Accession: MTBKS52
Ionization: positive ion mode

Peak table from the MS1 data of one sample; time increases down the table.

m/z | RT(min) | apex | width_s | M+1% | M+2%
567.181 | 4.96 | 3.9e1 | 4 | - | -
495.139 | 4.96 | 2.4e1 | 4 | - | -
251.193 | 4.96 | 9.6e0 | 3 | - | -
114.978 | 4.96 | 9.1e0 | 6 | - | -
107.076 | 4.96 | 6.1e0 | 4 | - | -
355.127 | 4.96 | 3.5e1 | 4 | - | -
185.989 | 4.96 | 1.4e1 | 7 | - | -
581.161 | 4.96 | 1.1e1 | 4 | - | -
143.968 | 4.96 | 1.0e1 | 5 | - | -
100.513 | 4.97 | 1.2e1 | 12 | - | -
112.023 | 4.98 | 1.5e1 | 4 | - | -
518.154 | 5.00 | 2.3e1 | 4 | - | -
130.972 | 5.01 | 3.8e1 | 27 | - | -
110.022 | 5.01 | 1.7e1 | 14 | - | -
184.985 | 5.01 | 5.1e0 | 4 | - | -
128.957 | 5.01 | 3.5e1 | 4 | - | -
102.095 | 5.01 | 2.6e1 | 15 | - | -
510.259 | 5.02 | 2.0e1 | 4 | - | -
531.167 | 5.02 | 6.1e0 | 4 | - | -
117.971 | 5.03 | 7.1e0 | 6 | - | -
209.155 | 5.04 | 2.3e1 | 4 | - | -
331.097 | 5.04 | 1.5e1 | 3 | - | -
158.012 | 5.04 | 1.4e1 | 6 | - | -
115.966 | 5.04 | 1.2e1 | 4 | - | -
114.974 | 5.04 | 8.1e0 | 3 | - | -
656.193 | 5.04 | 6.1e0 | 4 | - | -
594.289 | 5.05 | 2.3e1 | 7 | - | -
130.974 | 5.06 | 3.5e1 | 4 | - | -
596.294 | 5.06 | 2.4e1 | 6 | - | -
102.017 | 5.07 | 8.1e0 | 6 | - | -
139.972 | 5.07 | 1.5e1 | 4 | - | -
100.509 | 5.07 | 1.0e1 | 5 | - | -
182.991 | 5.08 | 2.4e1 | 7 | - | -
185.988 | 5.10 | 2.0e1 | 4 | - | -
510.132 | 5.10 | 9.1e0 | 4 | - | -
128.957 | 5.11 | 4.2e1 | 20 | - | -
158.006 | 5.11 | 1.2e1 | 4 | - | -
236.945 | 5.11 | 5.1e0 | 4 | - | -
195.079 | 5.11 | 5.1e0 | 4 | - | -
553.268 | 5.12 | 6.1e0 | 6 | - | -
